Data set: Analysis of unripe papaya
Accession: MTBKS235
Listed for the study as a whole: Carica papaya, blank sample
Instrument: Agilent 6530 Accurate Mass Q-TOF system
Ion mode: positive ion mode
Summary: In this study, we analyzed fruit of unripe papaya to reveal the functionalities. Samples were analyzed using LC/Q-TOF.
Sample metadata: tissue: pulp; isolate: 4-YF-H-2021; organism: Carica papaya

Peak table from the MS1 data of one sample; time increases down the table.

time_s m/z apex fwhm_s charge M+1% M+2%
295 153.949 1.3e3 7 - - -
296 68.982 1.4e3 7 - - -
296 145.047 1.5e3 20 - - -
298 182.977 1.7e3 6 - - -
298 66.019 1.3e3 5 - - -
298 152.033 1.2e3 2 - - -
300 128.024 1.4e3 33 - - -
300 112.955 1.2e3 12 - - -
301 182.979 2.0e3 4 - - -
302 158.001 2.0e3 23 - - -
306 129.021 1.3e3 4 - - -
307 153.032 1.4e3 3 - - -
307 152.034 1.2e3 2 - - -
311 195.121 1.9e3 15 - - -
311 182.977 1.8e3 7 - - -
313 153.032 1.2e3 12 - - -
314 153.946 1.2e3 2 - - -
314 198.096 1.4e3 8 - - -
316 182.975 1.9e3 4 - - -
316 85.028 1.2e3 2 - - -
316 128.023 1.2e3 3 - - -
318 182.977 1.6e3 4 - - -
318 128.952 1.4e3 2 - - -
318 128.026 1.3e3 2 - - -
320 128.951 1.3e3 14 - - -
320 131.047 1.5e3 10 - - -
321 129.023 1.3e3 3 - - -
322 121.082 2.2e3 11 - - -
323 182.976 1.6e3 5 - - -
323 149.052 1.5e3 6 - - -
323 329.140 1.5e3 7 - - -
323 175.975 1.2e3 30 - - -
323 223.987 1.3e3 9 - - -
323 128.025 1.3e3 17 - - -
329 329.138 1.4e3 4 - - -
332 182.978 1.8e3 11 - - -
332 198.095 1.5e3 3 - - -
333 145.047 1.3e3 24 - - -
334 129.019 1.3e3 15 - - -
339 152.036 1.4e3 35 - - -
340 153.948 1.3e3 48 - - -
341 223.987 1.3e3 13 - - -
341 175.975 1.4e3 27 - - -
344 182.980 1.7e3 3 - - -
345 182.976 1.6e3 3 - - -
347 182.980 2.1e3 3 - - -
347 128.025 1.7e3 13 - - -
349 129.020 1.4e3 22 - - -
350 128.951 1.8e3 11 - - -
351 182.976 1.6e3 2 - - -
352 182.978 1.7e3 5 - - -
353 152.035 1.4e3 15 - - -
353 153.948 1.2e3 12 - - -
354 328.133 2.4e3 4 - - -
356 328.137 1.8e3 7 - - -
356 139.963 1.3e3 4 - - -
359 153.952 1.4e3 2 - - -
359 152.039 1.2e3 3 - - -
360 130.966 1.5e3 3 - - -
364 152.035 1.3e3 3 - - -
364 130.965 1.9e3 33 - - -
364 149.951 3.4e3 109 - - -
366 158.001 2.3e3 55 - - -
368 153.947 1.3e3 8 - - -
370 128.950 1.5e3 19 - - -
370 182.974 1.5e3 2 - - -
372 232.977 1.3e3 8 - - -
372 128.025 1.7e3 26 - - -
373 122.963 1.6e3 33 - - -
373 223.987 1.5e3 36 - - -
373 182.979 1.5e3 2 - - -
374 203.050 2.1e3 24 - - -
376 153.948 1.6e3 16 - - -
376 152.036 1.6e3 13 - - -
377 128.951 1.3e3 13 - - -
377 129.020 1.7e3 5 - - -
378 180.085 1.6e3 15 - - -
381 203.049 1.5e3 4 - - -
382 232.980 1.3e3 2 - - -
387 143.000 2.8e3 113 - - -
390 145.048 1.2e3 10 - - -
393 182.979 1.6e3 13 - - -
394 122.965 1.5e3 2 - - -
394 128.952 1.4e3 16 - - -
394 382.170 1.5e3 7 - - -
394 180.084 1.2e3 7 - - -
394 182.975 1.5e3 2 - - -
396 198.096 1.3e3 22 - - -
396 182.980 1.5e3 1 - - -
397 130.965 2.0e3 10 - - -
399 182.978 1.7e3 5 - - -
399 203.052 1.7e3 24 - - -
400 129.021 1.3e3 29 - - -
404 153.948 1.5e3 26 - - -
405 223.987 1.3e3 12 - - -
406 182.976 1.5e3 6 - - -
407 153.032 1.3e3 12 - - -
410 152.036 1.4e3 24 - - -
410 143.000 2.9e3 45 - - -
410 203.051 1.8e3 4 - - -
410 128.951 1.7e3 30 - - -
411 182.979 1.8e3 8 - - -
413 128.024 1.5e3 22 - - -
413 203.049 1.6e3 4 - - -
415 232.980 1.3e3 4 - - -
415 175.975 1.3e3 15 - - -
417 232.977 1.5e3 18 - - -
419 203.051 1.7e3 21 - - -
419 152.034 1.3e3 3 - - -
420 223.986 1.3e3 11 - - -
421 182.978 1.6e3 5 - - -
421 152.037 1.3e3 5 - - -
423 128.024 1.4e3 19 - - -
423 153.948 1.4e3 20 - - -
426 158.001 2.1e3 51 - - -
429 153.032 1.2e3 18 - - -
429 182.977 1.7e3 5 - - -
433 152.039 1.2e3 4 - - -
435 129.020 1.5e3 5 - - -
435 182.976 1.7e3 2 - - -
436 158.000 2.1e3 10 - - -
436 140.955 1.2e3 9 - - -
437 128.026 1.5e3 4 - - -
439 198.094 1.2e3 12 - - -
440 140.955 1.3e3 2 - - -
442 203.050 1.8e3 25 - - -
442 153.032 1.3e3 30 - - -
442 152.036 1.6e3 29 - - -
442 175.974 1.3e3 52 - - -
444 232.977 1.4e3 10 - - -
447 153.947 1.6e3 16 - - -
447 128.951 1.5e3 14 - - -
448 128.949 1.2e3 2 - - -
448 223.987 1.4e3 40 - - -
454 128.024 1.5e3 17 - - -
455 182.977 1.8e3 12 - - -
458 128.951 1.4e3 12 - - -
459 128.026 1.3e3 10 - - -
460 129.020 1.4e3 15 - - -
460 198.094 1.4e3 3 - - -
461 149.043 1.4e3 24 - - -
462 203.049 1.4e3 10 - - -
463 158.000 2.0e3 27 - - -
463 223.986 1.4e3 33 - - -
465 152.036 1.4e3 8 - - -
465 182.975 1.5e3 3 - - -
468 151.948 2.2e3 154 - - -
470 232.978 1.5e3 21 - - -
472 203.052 1.3e3 1 - - -
473 182.978 2.0e3 18 - - -
473 133.067 1.2e3 8 - - -
474 128.024 1.4e3 20 - - -
475 129.021 1.6e3 8 - - -
477 143.000 2.9e3 177 - - -
478 182.975 1.5e3 2 - - -
480 128.950 1.5e3 29 - - -
480 182.979 1.5e3 1 - - -
483 203.050 1.7e3 23 - - -
483 153.948 1.4e3 28 - - -
484 182.976 1.4e3 3 - - -
484 232.978 1.4e3 13 - - -
485 158.000 1.9e3 14 - - -
487 129.021 1.5e3 6 - - -
487 152.035 1.5e3 19 - - -
488 203.051 1.4e3 2 - - -
488 157.998 1.8e3 1 - - -
488 128.025 1.3e3 20 - - -
489 151.949 2.4e3 28 - - -
490 153.032 1.2e3 20 - - -
490 158.001 2.3e3 25 - - -
491 182.977 1.6e3 6 - - -
493 182.981 1.5e3 3 - - -
496 153.948 1.5e3 16 - - -
496 133.065 1.4e3 13 - - -
496 203.051 1.8e3 2 - - -
497 142.960 1.4e3 13 - - -
497 122.962 2.1e3 4 - - -
498 182.978 2.0e3 11 - - -
498 68.982 1.2e3 3 - - -
500 140.958 1.4e3 8 - - -
500 129.020 1.5e3 13 - - -
501 203.049 1.3e3 4 - - -
501 182.973 1.3e3 2 - - -
502 152.036 1.6e3 21 - - -
505 223.986 1.5e3 28 - - -
505 175.975 1.3e3 28 - - -
506 128.951 1.5e3 16 - - -
507 182.979 1.9e3 2 - - -
507 232.978 1.5e3 28 - - -
509 182.974 1.5e3 3 - - -
510 203.051 1.8e3 14 - - -
511 182.980 1.5e3 3 - - -
512 182.977 1.6e3 3 - - -
512 129.020 1.2e3 10 - - -
515 143.001 2.4e3 2 - - -
515 152.037 1.4e3 10 - - -
516 128.024 1.4e3 24 - - -
517 151.948 2.2e3 28 - - -
517 130.965 1.8e3 16 - - -
518 203.051 1.2e3 2 - - -
519 140.954 1.3e3 11 - - -
519 122.963 1.9e3 47 - - -
521 185.062 1.4e3 1 - - -
523 203.049 1.4e3 10 - - -
523 116.052 1.3e3 16 - - -
523 140.955 1.3e3 9 - - -
526 182.979 2.0e3 16 - - -
526 128.950 1.4e3 26 - - -
528 152.036 1.4e3 5 - - -
528 129.021 1.3e3 21 - - -
528 153.032 1.2e3 22 - - -
529 223.986 1.4e3 9 - - -
530 153.948 1.4e3 62 - - -
531 182.975 1.4e3 3 - - -
531 175.974 1.4e3 24 - - -
532 153.032 1.2e3 12 - - -
533 96.961 2.0e3 81 - - -
533 158.000 2.0e3 39 - - -
534 130.964 1.6e3 8 - - -
534 133.067 1.3e3 10 - - -
534 140.955 1.3e3 7 - - -
535 170.044 1.6e3 5 - - -
536 130.967 1.8e3 1 - - -
538 152.042 1.3e3 2 - - -
538 182.978 1.8e3 7 - - -
538 434.019 2.2e3 2 - - -
539 180.085 1.6e3 26 - - -
539 128.025 1.2e3 12 - - -
539 473.050 3.5e3 20 - - -
540 504.998 1.4e3 7 - - -
540 128.952 1.3e3 4 - - -
540 134.060 1.5e3 16 - - -
541 383.009 1.6e3 17 - - -
541 352.079 1.3e3 13 - - -
541 199.997 1.3e3 3 - - -
542 448.001 3.0e3 9 - - -
542 490.064 2.6e3 20 1 46 -
542 463.973 1.3e3 7 - - -
543 170.045 2.7e3 15 - - -
543 152.044 1.3e3 2 - - -
543 182.982 1.6e3 2 - - -
543 410.059 1.3e3 3 - - -
543 312.092 1.2e3 3 - - -
544 152.039 1.5e3 15 - - -
544 474.052 1.7e3 10 - - -
545 448.001 2.8e3 10 1 28 -
545 91.054 2.5e3 16 - - -
545 410.055 1.3e3 6 - - -
545 433.026 2.6e3 16 - - -
545 185.063 1.2e3 6 - - -
546 506.039 1.4e3 17 - - -
548 182.980 1.7e3 12 - - -
549 145.047 1.4e3 26 - - -
550 312.088 1.4e3 17 - - -
550 130.964 1.9e3 32 - - -
550 474.053 1.3e3 6 - - -
550 128.026 1.4e3 6 - - -
552 182.976 1.4e3 3 - - -
552 198.097 1.3e3 8 - - -
553 232.978 1.4e3 36 - - -
553 383.005 1.2e3 4 - - -
553 128.950 1.7e3 17 - - -
553 129.020 1.3e3 20 - - -
554 140.955 1.3e3 18 - - -
555 153.032 1.2e3 16 - - -
558 490.066 1.2e3 1 - - -
559 182.978 1.6e3 6 - - -
561 158.001 2.0e3 11 - - -
562 149.043 1.3e3 26 - - -
563 140.955 1.3e3 4 - - -
565 232.978 1.4e3 14 - - -
565 128.025 1.5e3 17 - - -
567 158.000 2.1e3 5 - - -
567 128.950 1.6e3 2 - - -
570 128.951 1.4e3 11 - - -
571 182.977 1.7e3 12 - - -
572 203.050 1.5e3 13 - - -
572 129.021 1.4e3 2 - - -
572 158.003 1.8e3 6 - - -
573 157.998 1.6e3 2 - - -
574 223.986 1.2e3 9 - - -
575 152.036 1.6e3 24 - - -
576 182.981 1.7e3 4 - - -
576 232.981 1.3e3 2 - - -
578 116.052 1.2e3 11 - - -
579 182.978 1.7e3 4 - - -
579 223.989 1.4e3 8 - - -
580 96.960 1.5e3 3 - - -
581 232.980 1.2e3 4 - - -
582 128.025 1.4e3 3 - - -
584 153.949 1.6e3 31 - - -
584 68.982 1.2e3 4 - - -
584 203.054 1.2e3 5 - - -
585 185.064 1.3e3 16 - - -
585 153.033 1.3e3 4 - - -
585 223.988 1.3e3 8 - - -
585 140.955 1.5e3 10 - - -
586 152.036 1.5e3 16 - - -
588 149.952 3.7e3 219 - - -
590 149.041 1.3e3 2 - - -
590 232.978 1.5e3 10 - - -
591 158.001 2.2e3 21 - - -
594 140.954 1.6e3 4 - - -
595 128.951 1.6e3 16 - - -
597 182.979 1.9e3 5 - - -
598 140.957 1.2e3 1 - - -
598 153.948 1.4e3 6 - - -
598 223.986 1.2e3 12 - - -
598 149.044 1.2e3 23 - - -
599 128.025 1.6e3 22 - - -
600 130.965 2.0e3 33 - - -
600 223.987 1.2e3 3 - - -
601 153.032 1.2e3 10 - - -
601 140.955 1.4e3 5 - - -
601 232.979 1.2e3 19 - - -
601 158.001 1.8e3 7 - - -
602 129.022 1.5e3 19 - - -
602 151.949 2.2e3 68 - - -
602 151.951 1.4e3 1 - - -
603 153.949 1.6e3 9 - - -
603 128.951 1.2e3 8 - - -
604 142.960 1.2e3 7 - - -
605 203.049 1.5e3 4 - - -
605 152.036 1.6e3 14 - - -
606 157.999 1.6e3 2 - - -
607 128.951 1.3e3 5 - - -
607 128.023 1.7e3 4 - - -
609 140.953 1.3e3 4 - - -
609 152.038 1.2e3 2 - - -
609 182.978 1.8e3 13 - - -
610 158.001 1.8e3 4 - - -
611 158.003 1.9e3 2 - - -
611 151.952 1.6e3 1 - - -
611 203.055 1.2e3 2 - - -
612 223.989 1.3e3 12 - - -
612 140.958 1.3e3 3 - - -
613 133.067 1.3e3 23 - - -
613 143.002 2.7e3 4 - - -
614 152.036 1.7e3 12 - - -
614 182.982 2.1e3 2 - - -
614 232.979 1.3e3 5 - - -
614 203.052 1.2e3 4 - - -
615 143.000 2.7e3 25 - - -
615 182.976 1.9e3 3 - - -
616 180.086 1.2e3 7 - - -
617 140.954 1.5e3 2 - - -
617 182.980 1.9e3 7 - - -
617 122.965 1.5e3 2 - - -
618 128.953 1.5e3 19 - - -
618 203.054 1.2e3 3 - - -
619 149.044 1.2e3 28 - - -
621 129.021 1.2e3 3 - - -
622 140.954 1.4e3 4 - - -
622 153.032 1.3e3 2 - - -
624 129.022 1.4e3 4 - - -
624 203.055 1.4e3 2 - - -
625 151.949 2.2e3 20 - - -
625 223.990 1.2e3 10 - - -
626 130.966 2.0e3 57 - - -
629 182.979 1.7e3 3 - - -
630 203.051 1.6e3 11 - - -
632 152.034 1.6e3 4 - - -
632 223.987 1.3e3 14 - - -
633 129.021 1.4e3 14 - - -
633 158.001 2.1e3 23 - - -
635 153.950 1.4e3 12 - - -
637 182.978 1.7e3 4 - - -
638 182.982 2.1e3 6 - - -
638 128.025 1.8e3 26 - - -
638 153.033 1.4e3 27 - - -
639 142.999 2.3e3 2 - - -
639 182.977 2.0e3 2 - - -
643 143.002 2.7e3 4 - - -
644 182.978 1.8e3 1 - - -
645 129.020 1.3e3 3 - - -
646 153.949 1.6e3 31 - - -
646 133.068 1.3e3 6 - - -
646 149.043 1.2e3 4 - - -
647 142.961 1.3e3 1 - - -
647 149.952 3.6e3 44 - - -
647 182.979 1.7e3 8 - - -
647 223.986 1.5e3 2 - - -
647 175.975 1.3e3 10 - - -
647 186.959 1.2e3 2 - - -
648 152.036 1.6e3 25 - - -
649 151.950 2.4e3 28 - - -
651 185.065 1.3e3 7 - - -
652 122.964 2.0e3 13 - - -
653 140.955 1.4e3 13 - - -
654 203.052 1.3e3 5 - - -
656 128.952 1.8e3 33 - - -
657 149.953 3.2e3 5 - - -
660 129.022 1.5e3 16 - - -
661 175.975 1.2e3 5 - - -
661 223.990 1.3e3 8 - - -
661 142.961 1.2e3 6 - - -
661 130.968 1.3e3 2 - - -
662 168.052 3.8e3 4 - - -
663 128.955 1.6e3 2 - - -
663 140.954 1.3e3 6 - - -
